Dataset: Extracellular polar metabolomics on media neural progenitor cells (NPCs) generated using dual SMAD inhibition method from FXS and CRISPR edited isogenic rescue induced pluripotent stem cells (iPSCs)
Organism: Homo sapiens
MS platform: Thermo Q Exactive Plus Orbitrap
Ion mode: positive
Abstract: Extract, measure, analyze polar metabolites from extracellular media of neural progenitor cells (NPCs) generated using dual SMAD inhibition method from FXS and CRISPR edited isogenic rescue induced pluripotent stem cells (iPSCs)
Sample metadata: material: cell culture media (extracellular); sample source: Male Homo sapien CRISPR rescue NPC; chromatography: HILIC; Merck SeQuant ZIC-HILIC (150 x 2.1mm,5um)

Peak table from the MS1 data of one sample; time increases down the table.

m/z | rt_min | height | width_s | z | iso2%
150.091 | 12.50 | 4.8e4 | 81 | - | -
97.040 | 12.50 | 4.7e4 | 100 | - | -
133.101 | 12.50 | 4.5e4 | 51 | - | -
194.150 | 12.50 | 4.1e4 | 20 | - | -
177.095 | 12.50 | 3.3e4 | 22 | - | -
358.200 | 12.53 | 5.6e5 | 13 | 1 | -
315.187 | 12.53 | 5.3e5 | 16 | 1 | 15
179.154 | 12.53 | 1.2e5 | 22 | - | -
353.146 | 12.53 | 1.0e5 | 22 | - | -
359.164 | 12.53 | 9.8e4 | 19 | - | -
483.276 | 12.53 | 8.9e4 | 12 | - | -
217.166 | 12.53 | 7.5e4 | 27 | - | -
505.257 | 12.53 | 6.6e4 | 10 | - | -
156.102 | 12.53 | 5.6e4 | 123 | - | -
101.116 | 12.53 | 4.2e4 | 25 | - | -
268.186 | 12.55 | 5.5e5 | 29 | - | -
191.077 | 12.55 | 5.3e5 | 22 | - | -
250.051 | 12.55 | 4.1e5 | 22 | - | -
137.071 | 12.55 | 3.8e5 | 30 | - | -
298.197 | 12.55 | 2.3e5 | 32 | - | -
173.128 | 12.55 | 1.4e5 | 23 | - | -
331.165 | 12.55 | 1.3e5 | 19 | - | -
225.123 | 12.55 | 6.7e4 | 27 | - | -
213.171 | 12.55 | 6.7e4 | 19 | - | -
439.275 | 12.55 | 5.7e4 | 12 | - | -
208.165 | 12.55 | 5.6e4 | 84 | - | -
304.186 | 12.55 | 5.1e4 | 82 | - | -
87.056 | 12.55 | 4.8e4 | 38 | - | -
338.171 | 12.55 | 4.7e4 | 20 | - | -
267.058 | 12.55 | 4.0e4 | 13 | - | -
377.162 | 12.55 | 3.6e4 | 17 | - | -
280.186 | 12.58 | 4.2e5 | 29 | 1 | -
210.108 | 12.58 | 3.9e5 | 25 | - | -
91.054 | 12.58 | 9.3e4 | 10 | - | -
118.082 | 12.58 | 8.0e4 | 64 | - | -
225.144 | 12.58 | 6.6e4 | 27 | - | -
211.144 | 12.58 | 5.6e4 | 37 | - | -
481.016 | 12.58 | 5.1e4 | 20 | - | -
178.118 | 12.58 | 4.0e4 | 13 | - | -
292.186 | 12.60 | 1.9e5 | 75 | - | -
192.102 | 12.60 | 1.8e5 | 36 | - | -
179.081 | 12.60 | 6.5e4 | 13 | - | -
130.134 | 12.60 | 5.2e4 | 23 | - | -
101.060 | 12.60 | 4.5e4 | 72 | - | -
363.046 | 12.62 | 1.3e5 | 29 | - | -
238.176 | 12.62 | 1.2e5 | 38 | - | -
246.133 | 12.62 | 4.7e4 | 10 | - | -
112.039 | 12.62 | 4.4e4 | 14 | - | -
244.097 | 12.62 | 3.8e4 | 14 | - | -
126.103 | 12.65 | 3.2e5 | 7 | - | -
267.112 | 12.65 | 7.1e4 | 26 | - | -
201.160 | 12.65 | 5.0e4 | 35 | - | -
231.069 | 12.65 | 4.9e4 | 27 | - | -
187.144 | 12.65 | 4.6e4 | 23 | - | -
133.079 | 12.65 | 4.3e4 | 16 | - | -
225.052 | 12.67 | 6.5e4 | 35 | - | -
137.107 | 12.67 | 6.1e4 | 22 | - | -
140.118 | 12.70 | 5.6e5 | 71 | - | -
252.191 | 12.70 | 1.4e5 | 144 | - | -
105.106 | 12.70 | 6.1e4 | 6 | - | -
71.069 | 12.70 | 5.5e4 | 10 | - | -
383.217 | 12.70 | 5.0e4 | 14 | - | -
249.067 | 12.70 | 4.9e4 | 13 | - | -
172.133 | 12.70 | 4.8e4 | 13 | - | -
103.123 | 12.72 | 7.8e4 | 63 | - | -
180.102 | 12.72 | 6.6e4 | 62 | - | -
197.008 | 12.72 | 6.2e4 | 16 | - | -
284.076 | 12.72 | 5.0e4 | 14 | - | -
174.149 | 12.72 | 3.5e4 | 12 | - | -
212.106 | 12.74 | 9.5e4 | 20 | - | -
91.054 | 12.74 | 8.3e4 | 6 | - | -
278.994 | 12.74 | 4.7e4 | 13 | - | -
452.880 | 12.74 | 4.4e4 | 9 | - | -
180.065 | 12.74 | 3.4e4 | 9 | - | -
142.123 | 12.77 | 5.8e4 | 27 | - | -
206.067 | 12.77 | 4.6e4 | 33 | - | -
311.944 | 12.77 | 4.5e4 | 20 | - | -
148.144 | 12.77 | 4.5e4 | 10 | - | -
165.070 | 12.77 | 3.9e4 | 12 | - | -
100.025 | 12.82 | 6.8e4 | 153 | - | -
105.099 | 12.82 | 6.6e4 | 12 | - | -
175.108 | 12.84 | 1.8e5 | 9 | - | -
150.077 | 12.84 | 1.3e5 | 9 | - | -
118.134 | 12.84 | 1.0e5 | 143 | - | -
88.079 | 12.84 | 9.0e4 | 12 | - | -
91.054 | 12.84 | 8.6e4 | 9 | - | -
118.083 | 12.84 | 7.4e4 | 7 | - | -
88.074 | 12.84 | 7.3e4 | 9 | - | -
209.092 | 12.84 | 5.3e4 | 121 | - | -
155.982 | 12.84 | 5.0e4 | 12 | - | -
148.060 | 12.86 | 5.2e4 | 16 | - | -
324.216 | 12.86 | 4.5e4 | 33 | - | -
208.133 | 12.86 | 4.4e4 | 17 | - | -
118.091 | 12.89 | 8.5e4 | 49 | - | -
156.102 | 12.89 | 6.0e4 | 20 | - | -
343.193 | 12.89 | 6.0e4 | 9 | - | -
256.983 | 12.89 | 5.4e4 | 17 | - | -
126.103 | 12.91 | 2.5e5 | 19 | - | -
118.082 | 12.91 | 8.3e4 | 22 | - | -
137.107 | 12.91 | 5.0e4 | 20 | - | -
198.104 | 12.94 | 1.0e5 | 24 | - | -
203.223 | 12.94 | 8.1e4 | 42 | - | -
143.048 | 12.94 | 6.7e4 | 27 | - | -
178.072 | 12.94 | 6.0e4 | 26 | - | -
276.074 | 12.94 | 5.3e4 | 19 | - | -
110.073 | 12.94 | 3.9e4 | 14 | - | -
70.066 | 12.96 | 5.8e5 | 13 | - | -
175.103 | 12.96 | 1.7e5 | 13 | - | -
91.055 | 12.96 | 1.1e5 | 11 | - | -
103.087 | 12.96 | 6.2e4 | 39 | - | -
272.185 | 12.96 | 4.6e4 | 27 | - | -
238.114 | 12.98 | 5.2e5 | 29 | - | -
292.197 | 12.98 | 1.9e5 | 22 | - | -
175.098 | 12.98 | 1.8e5 | 19 | - | -
175.080 | 12.98 | 6.5e4 | 11 | - | -
101.060 | 12.98 | 5.4e4 | 14 | - | -
194.093 | 12.98 | 5.4e4 | 111 | - | -
157.108 | 13.01 | 3.6e5 | 29 | - | -
240.112 | 13.01 | 1.2e5 | 22 | - | -
523.342 | 13.01 | 1.0e5 | 10 | - | -
180.074 | 13.01 | 9.7e4 | 20 | - | -
248.197 | 13.01 | 6.8e4 | 75 | - | -
221.139 | 13.01 | 5.9e4 | 26 | - | -
409.159 | 13.01 | 5.3e4 | 22 | - | -
168.138 | 13.01 | 4.8e4 | 48 | - | -
220.107 | 13.01 | 4.8e4 | 17 | - | -
254.092 | 13.03 | 2.6e5 | 26 | - | -
191.186 | 13.03 | 2.2e5 | 84 | - | -
393.194 | 13.03 | 2.1e5 | 17 | - | -
545.310 | 13.03 | 1.0e5 | 11 | - | -
567.292 | 13.03 | 1.0e5 | 14 | - | -
213.074 | 13.03 | 1.0e5 | 29 | - | -
561.289 | 13.03 | 8.4e4 | 11 | - | -
201.134 | 13.03 | 6.8e4 | 14 | - | -
122.060 | 13.03 | 6.5e4 | 7 | - | -
415.176 | 13.03 | 6.5e4 | 20 | - | -
71.069 | 13.03 | 6.2e4 | 27 | - | -
237.164 | 13.03 | 6.1e4 | 159 | - | -
368.195 | 13.03 | 5.9e4 | 16 | - | -
393.181 | 13.06 | 1.3e5 | 23 | - | -
160.181 | 13.06 | 1.0e5 | 82 | - | -
387.177 | 13.06 | 8.3e4 | 23 | - | -
179.081 | 13.06 | 6.6e4 | 45 | - | -
150.091 | 13.06 | 4.4e4 | 10 | - | -
371.199 | 13.08 | 3.8e5 | 19 | 1 | -
253.096 | 13.08 | 1.2e5 | 24 | - | -
116.082 | 13.08 | 7.6e4 | 20 | - | -
180.138 | 13.08 | 7.3e4 | 17 | - | -
165.113 | 13.08 | 5.9e4 | 194 | - | -
164.107 | 13.08 | 4.7e4 | 36 | - | -
157.988 | 13.08 | 4.3e4 | 14 | - | -
131.129 | 13.10 | 4.6e5 | 12 | - | -
237.081 | 13.10 | 1.7e5 | 32 | - | -
175.192 | 13.10 | 1.4e5 | 20 | - | -
174.160 | 13.10 | 1.1e5 | 105 | - | -
117.074 | 13.10 | 7.3e4 | 30 | - | -
565.164 | 13.10 | 7.2e4 | 13 | - | -
114.105 | 13.10 | 5.7e4 | 11 | - | -
326.228 | 13.10 | 5.6e4 | 37 | - | -
178.072 | 13.10 | 5.6e4 | 19 | - | -
213.171 | 13.10 | 5.5e4 | 45 | - | -
408.188 | 13.10 | 4.9e4 | 20 | - | -
142.134 | 13.10 | 4.3e4 | 22 | - | -
84.012 | 13.10 | 4.3e4 | 9 | - | -
179.090 | 13.13 | 2.0e5 | 23 | - | -
247.176 | 13.13 | 1.2e5 | 33 | - | -
124.089 | 13.13 | 5.1e4 | 14 | - | -
117.139 | 13.13 | 4.8e4 | 13 | - | -
128.143 | 13.13 | 4.7e4 | 40 | - | -
229.166 | 13.15 | 2.7e5 | 17 | - | -
391.052 | 13.15 | 1.1e5 | 33 | - | -
239.116 | 13.15 | 6.3e4 | 23 | - | -
180.044 | 13.15 | 6.1e4 | 185 | - | -
167.154 | 13.15 | 5.8e4 | 49 | - | -
230.140 | 13.15 | 5.8e4 | 168 | - | -
210.112 | 13.15 | 5.4e4 | 143 | - | -
110.073 | 13.15 | 4.9e4 | 117 | - | -
286.198 | 13.15 | 4.8e4 | 12 | - | -
105.110 | 13.15 | 4.5e4 | 20 | - | -
158.089 | 13.15 | 4.5e4 | 9 | - | -
150.055 | 13.15 | 4.3e4 | 17 | - | -
219.082 | 13.18 | 3.3e5 | 30 | - | -
154.109 | 13.18 | 1.7e5 | 17 | - | -
111.044 | 13.18 | 1.5e5 | 91 | - | -
120.081 | 13.18 | 6.3e4 | 170 | - | -
313.075 | 13.18 | 6.1e4 | 29 | - | -
130.134 | 13.18 | 3.8e4 | 13 | - | -
88.079 | 13.20 | 7.2e4 | 7 | - | -
148.087 | 13.20 | 4.7e4 | 42 | - | -
127.087 | 13.25 | 4.8e5 | 9 | 1 | -
113.084 | 13.25 | 5.7e4 | 14 | - | -
133.101 | 13.25 | 4.6e4 | 59 | - | -
213.094 | 13.25 | 4.3e4 | 25 | - | -
172.133 | 13.25 | 3.7e4 | 24 | - | -
126.103 | 13.27 | 2.6e5 | 13 | - | -
122.060 | 13.27 | 4.7e4 | 25 | - | -
95.086 | 13.27 | 4.1e4 | 19 | - | -
114.105 | 13.30 | 3.5e4 | 9 | - | -
100.051 | 13.32 | 5.8e4 | 45 | - | -
121.076 | 13.32 | 4.5e4 | 39 | - | -
